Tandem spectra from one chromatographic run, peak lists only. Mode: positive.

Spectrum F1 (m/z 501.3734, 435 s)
185.1406   8.45%, 223.1015   7.69%, 261.1071   9.05%, 279.1582   11.16%, 308.2134   10.56%, 315.1616   10.86%, 375.2071   9.50%, 381.2459   8.60%, 499.3436   15.09%, 501.3775   100.00%

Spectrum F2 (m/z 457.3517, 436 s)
191.1780   11.12%, 196.9997   16.69%, 253.0680   10.05%, 271.0767   11.32%, 327.1377   18.74%, 328.1467   11.12%, 395.3263   22.05%, 439.3300   10.24%, 455.3456   11.41%, 457.3489   100.00%

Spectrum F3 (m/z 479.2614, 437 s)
163.0704   18.18%, 268.1668   30.20%, 413.2682   17.53%, 459.3180   46.75%, 468.7976   22.73%, 477.1833   17.53%, 477.2789   42.85%, 477.3244   34.42%, 477.3737   28.56%, 479.2560   100.00%

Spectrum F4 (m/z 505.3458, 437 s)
101.0563   11.41%, 235.1523   8.31%, 247.2144   10.57%, 295.1506   7.60%, 357.1632   7.89%, 377.1971   7.60%, 489.3414   8.17%, 503.3355   18.59%, 503.3687   11.41%, 505.3504   100.00%

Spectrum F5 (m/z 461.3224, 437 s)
97.0674   8.44%, 145.0700   7.57%, 214.1644   6.71%, 247.2436   6.49%, 397.3170   6.27%, 441.3786   10.61%, 459.2586   6.06%, 459.3405   6.93%, 459.3657   9.31%, 461.3245   100.00%

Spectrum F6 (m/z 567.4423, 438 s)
89.0645   52.29%, 133.0813   89.99%, 177.1071   60.01%, 233.0760   55.37%, 243.0860   53.08%, 285.2739   99.22%, 285.3144   56.15%, 366.1438   52.29%, 368.3566   100.00%, 371.2201   75.39%

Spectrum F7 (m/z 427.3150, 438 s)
85.0686   8.13%, 99.0840   9.15%, 121.0813   9.41%, 161.1336   9.41%, 339.2997   8.26%, 391.2953   13.09%, 409.3155   8.39%, 425.1596   9.15%, 425.3314   8.26%, 427.3129   100.00%

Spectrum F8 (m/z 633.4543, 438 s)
127.0311   54.19%, 273.1144   54.19%, 319.1714   71.95%, 321.1029   48.57%, 337.1105   81.27%, 424.2094   59.81%, 428.1867   52.32%, 495.2092   57.94%, 618.4299   63.52%, 631.3977   100.00%

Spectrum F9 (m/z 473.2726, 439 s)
113.0233   100.00%, 185.0085   44.17%, 231.0077   64.16%, 261.1082   59.81%, 281.2474   44.56%, 287.0728   97.02%, 315.1417   75.05%, 343.1359   55.03%, 371.2028   97.41%, 471.3446   74.85%

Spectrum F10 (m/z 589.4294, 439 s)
188.9927   14.77%, 261.1097   27.51%, 278.2165   16.77%, 293.1266   22.38%, 312.9793   14.99%, 395.1887   18.12%, 411.3772   26.39%, 412.3625   23.27%, 587.2805   16.33%, 589.4252   100.00%

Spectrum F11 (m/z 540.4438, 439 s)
89.0607   15.17%, 127.1504   15.38%, 133.0683   17.74%, 163.0686   21.36%, 221.0912   16.88%, 523.2896   17.09%, 523.3951   57.03%, 523.4265   55.32%, 524.4184   28.86%, 540.4424   100.00%

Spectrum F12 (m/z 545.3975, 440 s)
97.0662   9.21%, 105.0701   7.63%, 133.0855   8.29%, 337.0115   8.03%, 337.0851   32.23%, 337.1009   31.05%, 338.1061   12.37%, 382.1987   7.89%, 426.3227   7.63%, 545.4017   100.00%

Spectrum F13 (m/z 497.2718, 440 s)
133.0836   4.77%, 283.1721   4.30%, 385.1490   10.68%, 435.3672   4.11%, 441.2055   11.76%, 442.2099   3.96%, 479.3906   15.26%, 480.3955   6.76%, 495.2493   12.68%, 497.2690   100.00%

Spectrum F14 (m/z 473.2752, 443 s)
113.0101   32.54%, 161.1288   23.07%, 189.1246   22.19%, 259.0821   24.56%, 343.1279   22.78%, 371.1787   22.49%, 453.3391   100.00%, 454.3436   40.23%, 471.3264   56.79%, 471.3607   68.07%

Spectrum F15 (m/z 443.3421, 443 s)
121.0988   16.77%, 179.1118   18.54%, 183.1149   34.89%, 201.1602   15.89%, 241.1602   16.55%, 315.0962   16.11%, 367.3566   15.45%, 425.3252   15.67%, 441.3231   42.38%, 443.3428   100.00%

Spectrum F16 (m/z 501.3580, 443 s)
186.0846   19.17%, 203.1322   21.39%, 205.0473   18.05%, 222.9849   17.22%, 223.0247   20.00%, 281.1781   19.17%, 295.0854   16.66%, 353.1313   17.77%, 499.3564   24.72%, 501.3557   100.00%

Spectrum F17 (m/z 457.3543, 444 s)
161.1232   65.45%, 173.1258   45.87%, 175.1543   60.93%, 177.0846   45.12%, 217.1893   45.87%, 275.2429   48.87%, 310.1888   54.16%, 421.3470   49.64%, 441.3225   45.12%, 455.3557   100.00%

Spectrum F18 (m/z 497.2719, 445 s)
107.0891   4.77%, 147.0982   4.97%, 183.1771   9.08%, 277.2054   10.65%, 278.2248   4.51%, 295.2196   10.65%, 441.2211   12.16%, 481.3500   8.04%, 495.2689   13.99%, 497.2715   100.00%

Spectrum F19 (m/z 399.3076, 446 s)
83.0490   10.68%, 105.0362   10.85%, 109.0982   11.19%, 159.1156   12.37%, 379.3527   18.31%, 380.3336   12.71%, 397.1874   10.17%, 397.2775   27.29%, 397.3558   10.34%, 399.3132   100.00%

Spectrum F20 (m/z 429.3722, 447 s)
175.1018   36.95%, 189.1290   39.42%, 253.1976   31.79%, 367.3435   27.18%, 385.3012   32.88%, 411.3644   100.00%, 413.3257   40.75%, 413.3491   24.45%, 427.2948   27.73%, 427.3478   33.70%

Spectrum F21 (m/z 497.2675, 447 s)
109.0699   31.17%, 183.1763   37.23%, 261.1100   68.39%, 267.0112   39.08%, 277.2145   47.44%, 289.1161   35.34%, 295.1759   32.58%, 295.2240   100.00%, 296.2281   44.20%, 495.3260   58.62%

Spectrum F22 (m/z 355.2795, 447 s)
191.1734   17.87%, 203.1724   19.89%, 252.1974   15.84%, 274.1751   19.02%, 313.2900   32.57%, 331.3127   27.66%, 332.2742   31.13%, 332.3081   35.16%, 353.2561   17.58%, 355.2745   100.00%

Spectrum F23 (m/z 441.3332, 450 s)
201.1590   23.47%, 217.1210   19.71%, 281.1849   25.81%, 309.2072   21.15%, 405.3231   27.25%, 423.3035   27.54%, 424.3269   22.61%, 425.3525   28.42%, 439.3207   20.00%, 441.3369   100.00%

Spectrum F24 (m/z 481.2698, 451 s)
91.0585   4.68%, 167.0157   4.39%, 287.1931   4.68%, 339.6850   4.68%, 367.0959   6.02%, 367.1388   5.95%, 423.1988   16.59%, 479.1916   17.30%, 479.2592   100.00%, 479.3459   11.41%

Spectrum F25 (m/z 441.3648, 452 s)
109.1055   36.08%, 187.1500   39.86%, 191.1798   45.69%, 205.1618   36.42%, 205.1978   35.06%, 205.2092   36.42%, 219.1714   41.57%, 328.2706   32.30%, 345.2801   39.86%, 423.3436   100.00%

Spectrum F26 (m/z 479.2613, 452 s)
107.0438   61.26%, 111.0712   60.38%, 185.1089   56.76%, 399.2480   55.88%, 414.3888   68.47%, 441.3176   74.77%, 442.2854   62.18%, 443.2579   64.89%, 458.3337   100.00%, 461.3460   100.00%

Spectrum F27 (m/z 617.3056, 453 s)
281.2588   12.67%, 315.0450   12.67%, 315.0951   21.53%, 317.1691   11.47%, 377.2248   11.07%, 431.1028   11.67%, 445.3054   10.86%, 603.3276   10.26%, 615.4363   13.88%, 617.2985   100.00%

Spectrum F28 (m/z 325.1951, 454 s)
93.0687   10.66%, 127.0783   3.97%, 172.1285   7.21%, 206.1645   4.39%, 211.0801   6.69%, 266.2557   5.22%, 291.2734   4.18%, 309.1629   3.97%, 323.2002   5.02%, 325.1911   100.00%

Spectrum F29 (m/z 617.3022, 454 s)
179.0679   9.18%, 259.0353   6.12%, 269.1277   8.25%, 315.0960   16.56%, 331.0787   5.46%, 333.1000   4.33%, 389.1635   6.73%, 487.1810   4.50%, 561.2499   4.58%, 617.3004   100.00%

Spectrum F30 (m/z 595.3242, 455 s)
99.0088   40.38%, 180.9843   100.00%, 229.1455   39.99%, 311.1147   54.88%, 312.1277   38.04%, 349.1797   39.60%, 353.0557   61.18%, 465.1963   59.62%, 539.2692   51.76%, 595.3325   67.82%

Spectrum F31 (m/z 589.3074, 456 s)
115.0742   42.46%, 117.0907   76.42%, 175.1313   71.92%, 233.1737   45.75%, 320.2319   27.37%, 411.3568   60.84%, 587.3273   26.66%, 587.3863   88.67%, 587.4185   100.00%, 589.3098   85.84%

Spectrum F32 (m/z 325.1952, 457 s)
163.1006   7.51%, 178.9959   7.14%, 243.1096   7.51%, 249.2125   4.48%, 267.1624   9.69%, 271.1670   4.48%, 273.2242   8.36%, 279.2224   5.93%, 290.2044   4.96%, 325.1970   100.00%

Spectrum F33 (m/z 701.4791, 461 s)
173.1107   5.80%, 187.1432   6.41%, 209.0531   6.20%, 261.2164   7.63%, 262.1164   6.92%, 291.0539   6.51%, 361.0742   8.85%, 399.3073   5.70%, 684.4664   6.61%, 701.4769   100.00%

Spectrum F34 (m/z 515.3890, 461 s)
173.1308   100.00%, 218.1120   67.71%, 233.0441   59.63%, 245.1330   56.60%, 313.2039   55.56%, 329.2854   57.59%, 375.1983   65.68%, 428.2908   65.68%, 435.3234   80.80%, 512.3491   83.88%

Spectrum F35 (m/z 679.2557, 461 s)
189.0930   5.26%, 243.0905   5.76%, 290.2355   5.26%, 337.0522   5.67%, 337.0991   71.39%, 338.0980   13.43%, 365.1400   100.00%, 366.1415   29.93%, 367.1454   5.42%, 677.4821   9.34%

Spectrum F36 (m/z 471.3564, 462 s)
261.0758   50.86%, 261.1824   55.11%, 293.2076   57.62%, 321.2467   52.54%, 341.3238   67.79%, 343.2594   51.69%, 391.3441   67.79%, 452.3244   66.08%, 453.3318   85.61%, 469.3245   100.00%

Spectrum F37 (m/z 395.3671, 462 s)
111.1203   23.45%, 159.0959   27.12%, 173.1425   29.37%, 199.1533   19.21%, 217.1743   22.60%, 259.2324   16.66%, 337.1112   16.38%, 349.1112   16.94%, 377.3192   18.92%, 395.3618   100.00%

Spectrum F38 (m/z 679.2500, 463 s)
149.1218   5.49%, 337.0331   8.50%, 337.1012   57.52%, 338.0984   15.45%, 365.0722   9.50%, 365.1356   100.00%, 366.1376   31.52%, 459.2602   6.41%, 641.4938   5.72%, 677.4812   7.19%

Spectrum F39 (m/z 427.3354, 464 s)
97.0907   8.42%, 180.9964   9.49%, 182.1611   9.14%, 191.1772   12.22%, 203.1438   9.37%, 212.1436   9.49%, 408.3511   10.32%, 411.3654   16.37%, 425.3394   12.22%, 427.3397   100.00%

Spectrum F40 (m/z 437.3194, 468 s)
173.1193   5.61%, 193.1181   5.81%, 201.1135   7.34%, 311.2870   6.42%, 312.2744   7.34%, 324.2647   7.75%, 335.2553   6.93%, 435.2346   7.14%, 435.2718   5.61%, 437.3198   100.00%

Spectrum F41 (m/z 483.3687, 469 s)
99.1140   12.06%, 123.0743   10.38%, 151.1097   10.08%, 189.1042   18.93%, 189.1283   11.30%, 227.1132   9.01%, 245.1288   12.06%, 427.3610   13.75%, 481.3695   10.53%, 483.3668   100.00%

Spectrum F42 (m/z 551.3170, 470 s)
121.8938   62.36%, 191.1612   52.71%, 211.1230   57.00%, 278.2030   60.25%, 293.1958   69.90%, 363.2597   62.36%, 364.2500   61.28%, 477.2430   62.36%, 549.3396   74.19%, 549.3692   100.00%

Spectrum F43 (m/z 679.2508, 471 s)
117.0932   12.93%, 337.0584   12.66%, 337.1011   51.56%, 339.1149   9.53%, 365.1343   100.00%, 366.1418   21.02%, 367.1422   10.83%, 677.3477   9.79%, 677.4164   13.45%, 677.4969   9.53%

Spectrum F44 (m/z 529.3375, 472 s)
151.0701   12.71%, 195.0663   15.61%, 223.0652   19.49%, 227.0940   14.45%, 251.0551   100.00%, 269.0655   50.73%, 279.1209   12.71%, 325.1305   37.82%, 381.1769   42.19%, 455.2672   13.87%

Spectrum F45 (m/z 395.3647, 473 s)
93.0548   13.35%, 112.1145   15.38%, 126.1405   15.61%, 135.1150   11.99%, 141.0676   18.77%, 161.1235   12.45%, 175.1402   13.57%, 241.1811   15.38%, 317.3181   15.83%, 395.3625   100.00%

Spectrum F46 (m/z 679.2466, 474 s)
223.1251   13.78%, 258.9764   11.93%, 337.0779   18.52%, 337.1094   64.01%, 365.0039   15.64%, 365.1261   100.00%, 366.1309   69.97%, 425.2955   11.52%, 494.3594   12.96%, 517.4465   11.73%

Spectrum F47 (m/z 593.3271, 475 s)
133.0872   11.87%, 162.0636   5.78%, 425.2505   6.40%, 537.2893   8.64%, 538.2616   5.40%, 591.2717   11.41%, 591.3301   5.55%, 591.3666   10.49%, 591.4481   6.02%, 593.3212   100.00%

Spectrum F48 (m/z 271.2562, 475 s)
89.0490   11.21%, 97.0643   17.07%, 109.0541   14.31%, 159.1360   7.24%, 173.1371   7.93%, 181.1626   5.86%, 237.0784   7.76%, 251.1832   9.14%, 251.2085   11.21%, 271.2588   100.00%

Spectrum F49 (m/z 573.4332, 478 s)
95.0899   22.78%, 209.1307   24.91%, 261.0709   21.35%, 295.1917   21.00%, 337.0985   27.76%, 365.1308   23.84%, 424.2122   20.29%, 497.2562   27.76%, 571.4034   39.14%, 573.4402   100.00%

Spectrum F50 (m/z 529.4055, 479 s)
139.1122   7.76%, 172.1027   9.91%, 199.1389   8.33%, 219.0651   8.33%, 233.1143   8.19%, 249.1382   8.33%, 326.1243   11.49%, 329.2263   9.05%, 467.3424   11.49%, 529.4008   100.00%

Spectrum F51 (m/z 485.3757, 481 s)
187.1619   86.04%, 200.0929   67.41%, 239.1857   75.58%, 243.0056   98.82%, 258.2325   60.47%, 283.1695   95.33%, 284.1464   60.47%, 419.3830   66.29%, 483.3230   68.60%, 483.3540   100.00%

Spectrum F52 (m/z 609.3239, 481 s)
122.1131   18.88%, 149.0639   19.45%, 267.1626   21.39%, 279.2397   21.95%, 295.2046   16.11%, 305.1262   18.62%, 342.2350   16.94%, 508.2586   18.05%, 607.2795   35.01%, 607.3293   100.00%

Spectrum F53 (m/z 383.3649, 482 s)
95.0807   72.02%, 135.1106   74.67%, 169.1047   100.00%, 177.1191   82.66%, 203.1850   72.02%, 215.0217   75.99%, 217.1475   68.01%, 237.1824   72.02%, 252.1894   68.01%, 265.2437   84.03%

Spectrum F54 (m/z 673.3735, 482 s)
115.0691   11.71%, 117.0907   11.05%, 175.1263   10.05%, 323.0768   8.62%, 407.2041   20.67%, 431.0590   7.18%, 509.2756   10.50%, 670.4548   10.17%, 671.4257   8.18%, 673.3681   100.00%

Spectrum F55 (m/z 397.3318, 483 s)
88.1196   31.41%, 123.1159   19.81%, 175.0206   24.17%, 199.1436   20.78%, 227.1789   19.81%, 254.1996   19.81%, 353.3219   27.07%, 379.1991   24.65%, 379.3330   23.67%, 395.3670   100.00%

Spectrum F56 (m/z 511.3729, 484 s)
133.0896   34.38%, 175.1457   48.61%, 178.1619   41.19%, 187.1425   38.38%, 189.1638   57.57%, 203.1746   100.00%, 205.1736   33.45%, 215.1774   40.26%, 451.3589   88.87%, 511.3716   67.48%

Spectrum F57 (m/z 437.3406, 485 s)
113.0595   3.27%, 215.1464   3.15%, 232.1408   3.56%, 232.1993   3.23%, 419.3538   4.77%, 420.3330   3.07%, 421.3504   4.31%, 422.2898   3.03%, 434.3199   3.19%, 437.3404   100.00%

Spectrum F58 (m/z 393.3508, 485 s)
83.0850   17.77%, 97.1047   18.36%, 109.0988   18.75%, 137.1404   20.12%, 157.1013   24.22%, 247.2484   20.51%, 253.1951   20.31%, 255.2078   18.55%, 281.2187   28.12%, 393.3467   100.00%

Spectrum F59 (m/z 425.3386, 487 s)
97.1034   28.56%, 153.1267   30.96%, 180.9864   49.19%, 181.9427   30.15%, 197.1190   27.78%, 205.1791   30.96%, 231.2175   25.39%, 369.3253   28.98%, 389.2987   25.39%, 425.3364   100.00%

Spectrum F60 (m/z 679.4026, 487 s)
115.0799   27.42%, 117.0949   27.17%, 175.1185   27.17%, 233.1848   19.90%, 311.2724   25.73%, 311.3012   20.63%, 337.1064   37.13%, 471.2668   22.08%, 623.3234   18.69%, 679.3956   100.00%

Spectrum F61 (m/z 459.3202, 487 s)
173.1503   6.65%, 231.1869   7.53%, 244.2067   6.85%, 301.2154   7.83%, 439.3722   6.26%, 440.3666   8.12%, 444.3531   9.30%, 457.2995   7.04%, 457.3695   16.35%, 459.3211   100.00%

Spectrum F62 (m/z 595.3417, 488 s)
91.0571   7.40%, 173.0872   5.44%, 183.0990   5.71%, 200.1453   5.00%, 203.1057   4.73%, 405.2744   5.00%, 427.1221   5.08%, 465.2142   5.00%, 539.2668   5.89%, 595.3469   100.00%

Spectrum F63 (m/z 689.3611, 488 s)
117.0893   15.01%, 169.0072   30.54%, 175.1389   13.51%, 181.0501   10.51%, 197.0787   11.14%, 479.2687   10.64%, 480.2612   11.77%, 497.2188   17.15%, 497.2710   16.02%, 689.3678   100.00%

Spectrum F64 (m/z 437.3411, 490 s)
189.1676   18.48%, 203.1018   25.46%, 231.1287   21.52%, 233.0812   19.40%, 259.1827   16.06%, 382.3473   22.42%, 417.3264   15.76%, 420.3045   14.55%, 421.3466   14.55%, 437.3353   100.00%

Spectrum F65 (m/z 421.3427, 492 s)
162.9776   38.93%, 177.1617   65.28%, 180.9684   53.88%, 180.9907   91.66%, 201.1382   40.12%, 219.1702   53.31%, 229.1808   45.51%, 244.2041   39.54%, 269.2251   100.00%, 309.2528   44.93%

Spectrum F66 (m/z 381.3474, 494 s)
121.0964   5.91%, 123.1225   7.81%, 135.1196   8.31%, 145.1020   10.64%, 159.1008   7.39%, 160.1165   6.03%, 173.1332   8.55%, 255.2074   6.40%, 261.2642   9.17%, 381.3442   100.00%

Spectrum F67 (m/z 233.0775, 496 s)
106.3008   5.62%, 233.0765   100.00%

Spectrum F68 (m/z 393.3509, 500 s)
83.0889   52.88%, 97.0979   32.50%, 145.0981   36.62%, 157.0800   23.25%, 159.1180   24.21%, 199.1511   26.12%, 253.1893   26.44%, 253.2054   28.98%, 295.2451   22.29%, 393.3464   100.00%

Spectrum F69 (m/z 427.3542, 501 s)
163.1485   33.42%, 171.1183   30.44%, 205.2069   24.48%, 207.1611   31.93%, 217.1765   23.58%, 329.2654   24.48%, 393.3550   32.84%, 425.2608   22.68%, 425.3738   47.17%, 427.3479   100.00%

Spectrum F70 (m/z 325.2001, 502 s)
226.1213   5.98%, 245.1789   7.07%, 247.2321   9.78%, 253.1837   7.43%, 255.2061   10.33%, 284.2915   9.60%, 323.2975   4.53%, 325.2006   100.00%

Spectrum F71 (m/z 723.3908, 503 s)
169.0924   7.51%, 175.1270   12.48%, 233.1828   8.82%, 331.2034   9.29%, 509.1325   7.41%, 521.2582   7.97%, 611.2449   7.88%, 667.2669   9.10%, 667.3021   7.60%, 723.3911   100.00%

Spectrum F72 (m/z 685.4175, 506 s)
221.0088   66.60%, 223.0230   62.06%, 248.9936   45.83%, 295.0024   59.81%, 296.9955   39.97%, 297.0244   100.00%, 313.0134   42.90%, 315.0187   40.62%, 425.1425   65.48%, 481.2080   46.73%

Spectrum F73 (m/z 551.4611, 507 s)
95.0884   4.46%, 193.7859   5.67%, 214.1539   6.60%, 239.2435   6.51%, 251.1026   5.58%, 253.1365   5.58%, 277.2136   4.74%, 295.2292   12.08%, 531.3016   4.37%, 551.4536   100.00%

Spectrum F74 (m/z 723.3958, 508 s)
499.1118   3.67%, 521.2679   5.33%, 555.2152   6.78%, 611.2715   8.56%, 612.2797   2.94%, 667.3234   11.65%, 668.3339   4.31%, 721.3741   2.64%, 721.4303   3.04%, 723.3906   100.00%

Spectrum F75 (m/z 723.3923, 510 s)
409.1470   8.83%, 465.1863   9.98%, 555.1975   10.08%, 667.3220   24.27%, 720.5031   11.03%, 721.3566   13.02%, 721.4097   12.71%, 721.4334   10.30%, 721.5078   9.88%, 723.3840   100.00%

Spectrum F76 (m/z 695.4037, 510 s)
94.0660   68.71%, 149.1024   69.73%, 161.1070   64.67%, 255.2337   67.69%, 261.0886   82.82%, 283.2451   100.00%, 285.2658   67.69%, 370.3641   65.65%, 523.4224   66.67%, 692.4669   67.69%

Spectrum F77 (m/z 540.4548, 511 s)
138.0952   6.40%, 156.1051   20.90%, 157.1004   6.82%, 163.0806   6.71%, 174.1124   9.59%, 505.4682   7.04%, 523.4543   7.78%, 537.5074   8.10%, 537.5390   15.45%, 540.4592   100.00%

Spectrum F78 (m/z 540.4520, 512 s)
126.0872   63.62%, 138.0954   50.35%, 165.0889   51.74%, 254.2597   59.44%, 282.2704   100.00%, 283.2453   67.13%, 306.2359   46.83%, 522.4701   56.65%, 537.4263   48.96%, 537.4974   58.74%

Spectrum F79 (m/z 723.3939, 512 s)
227.2269   50.00%, 263.2402   42.85%, 279.1612   49.34%, 326.2868   48.06%, 481.1493   46.11%, 555.1976   71.46%, 607.3799   44.17%, 667.3314   100.00%, 668.3567   42.22%, 721.5067   70.80%

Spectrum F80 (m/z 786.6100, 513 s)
243.2079   40.84%, 260.2397   100.00%, 278.2481   30.74%, 570.5095   22.90%, 588.5242   44.65%, 589.5361   38.55%, 750.5732   61.47%, 751.5675   22.13%, 751.6038   26.54%, 752.5835   23.28%

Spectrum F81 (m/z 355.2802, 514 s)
97.1016   14.61%, 112.1222   25.12%, 128.1565   23.29%, 155.0386   31.96%, 169.1204   35.16%, 201.9582   7.76%, 279.2769   23.29%, 298.2491   20.54%, 353.0943   16.89%, 355.2806   100.00%

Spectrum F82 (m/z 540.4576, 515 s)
138.0821   16.52%, 165.0890   18.84%, 203.1416   14.78%, 219.1275   14.21%, 231.0401   20.00%, 282.2803   15.94%, 299.3083   13.92%, 522.4620   28.42%, 537.4005   15.08%, 540.4562   100.00%

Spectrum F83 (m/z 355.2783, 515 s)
155.1691   52.71%, 222.0392   21.63%, 283.1684   54.06%, 337.2479   51.35%, 338.3173   37.86%, 353.2283   100.00%, 353.2645   48.67%, 353.3131   64.89%

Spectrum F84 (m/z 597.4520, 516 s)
161.1132   7.97%, 189.1694   8.23%, 207.1047   8.76%, 244.2380   8.23%, 423.3571   100.00%, 424.2437   8.76%, 424.2852   9.02%, 424.3614   30.05%, 425.3539   15.03%, 597.4606   14.77%

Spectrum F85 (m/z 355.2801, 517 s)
177.1403   17.50%, 239.1335   12.12%, 256.2288   20.87%, 281.2517   14.82%, 285.0047   17.85%, 353.2725   22.22%, 353.3083   7.41%, 355.2806   100.00%

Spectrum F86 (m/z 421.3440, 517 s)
95.0873   18.29%, 107.0831   18.29%, 137.1020   18.00%, 161.1367   19.67%, 173.1333   32.14%, 175.1093   23.81%, 180.9902   53.74%, 217.1572   100.00%, 218.1597   39.60%, 311.2774   19.94%

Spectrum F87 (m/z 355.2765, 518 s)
111.1154   46.58%, 241.0672   50.68%, 247.1999   100.00%

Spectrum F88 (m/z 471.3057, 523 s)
121.1071   6.10%, 125.0930   7.68%, 157.0839   7.46%, 173.1348   6.78%, 213.1240   5.87%, 413.3687   6.67%, 431.0786   5.65%, 451.4340   5.76%, 454.3474   8.47%, 471.2993   100.00%

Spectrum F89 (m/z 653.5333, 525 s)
171.1344   5.46%, 228.1889   3.56%, 337.1058   36.65%, 338.1116   9.86%, 595.4765   3.73%, 650.5150   7.18%, 651.3917   3.90%, 651.4656   5.07%, 651.5195   4.06%, 653.5328   100.00%

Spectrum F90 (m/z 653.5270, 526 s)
117.0929   1.68%, 175.1297   1.70%, 258.1801   1.70%, 285.1791   1.90%, 337.1061   15.22%, 338.1111   7.10%, 339.0970   1.65%, 651.5081   6.16%, 651.5468   3.24%, 653.5317   100.00%

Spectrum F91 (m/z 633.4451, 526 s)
185.1328   12.70%, 255.2325   23.01%, 256.2310   17.26%, 283.2545   82.42%, 337.0920   11.17%, 341.2887   19.12%, 412.3531   11.33%, 631.3770   14.72%, 631.4720   12.52%, 633.4407   100.00%

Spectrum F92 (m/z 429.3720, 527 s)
105.0732   16.47%, 174.0990   14.01%, 175.1121   23.12%, 202.1666   14.01%, 275.2709   16.11%, 327.3022   14.01%, 341.3661   15.23%, 383.3568   14.54%, 411.3627   23.65%, 429.3676   100.00%

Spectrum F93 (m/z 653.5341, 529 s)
130.1563   3.39%, 245.1400   8.07%, 269.0745   3.66%, 337.0508   4.94%, 337.1037   18.65%, 338.0911   10.94%, 651.4625   7.32%, 651.4948   5.25%, 651.5311   6.74%, 653.5256   100.00%

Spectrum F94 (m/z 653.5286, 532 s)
245.1406   16.04%, 280.2540   8.40%, 337.0984   47.66%, 338.1032   17.29%, 353.2667   6.97%, 407.3556   8.50%, 650.5399   9.74%, 651.4377   10.99%, 651.5109   23.21%, 653.5226   100.00%

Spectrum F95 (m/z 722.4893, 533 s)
383.1324   17.77%, 439.1978   31.93%, 495.2617   42.38%, 496.2626   18.09%, 551.3267   42.48%, 607.3873   26.98%, 663.4432   100.00%, 664.4562   60.11%, 665.4553   13.44%, 685.4140   19.34%

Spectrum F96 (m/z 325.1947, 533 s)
119.0383   14.92%, 153.1655   14.66%, 187.2239   13.09%, 213.0478   10.73%, 251.0276   14.14%, 267.2249   7.07%, 269.1319   9.95%, 325.1990   100.00%

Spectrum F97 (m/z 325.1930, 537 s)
211.2480   4.57%, 257.1233   9.13%, 263.1593   22.41%, 268.1471   20.34%, 269.0748   26.56%, 269.1204   17.85%, 307.2298   12.04%, 323.1902   11.21%, 325.1945   100.00%

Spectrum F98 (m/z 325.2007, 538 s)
137.9991   17.47%, 153.0769   6.24%, 193.0208   11.02%, 321.8914   3.74%, 323.1945   8.73%, 325.1966   100.00%

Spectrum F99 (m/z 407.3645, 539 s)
81.0790   19.47%, 97.0689   22.67%, 121.0943   21.59%, 161.1326   18.40%, 187.1362   18.66%, 203.1795   61.62%, 217.1889   30.40%, 240.1703   21.86%, 323.2884   20.53%, 407.3603   100.00%

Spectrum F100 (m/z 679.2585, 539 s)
163.0766   25.95%, 337.1094   88.53%, 338.1170   39.31%, 365.1104   64.11%, 365.1353   100.00%, 366.1370   32.45%, 551.3177   37.01%, 607.3846   32.06%, 663.4576   56.49%, 677.5165   38.16%

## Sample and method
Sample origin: Homo sapiens
MS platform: maXis
Sample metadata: clinical group: deceased; extract: 80% methanol; treatment: decomposition of donor body outdoors; method: reverse phase C18, positive ESI, maXis II; material: skin swab
Data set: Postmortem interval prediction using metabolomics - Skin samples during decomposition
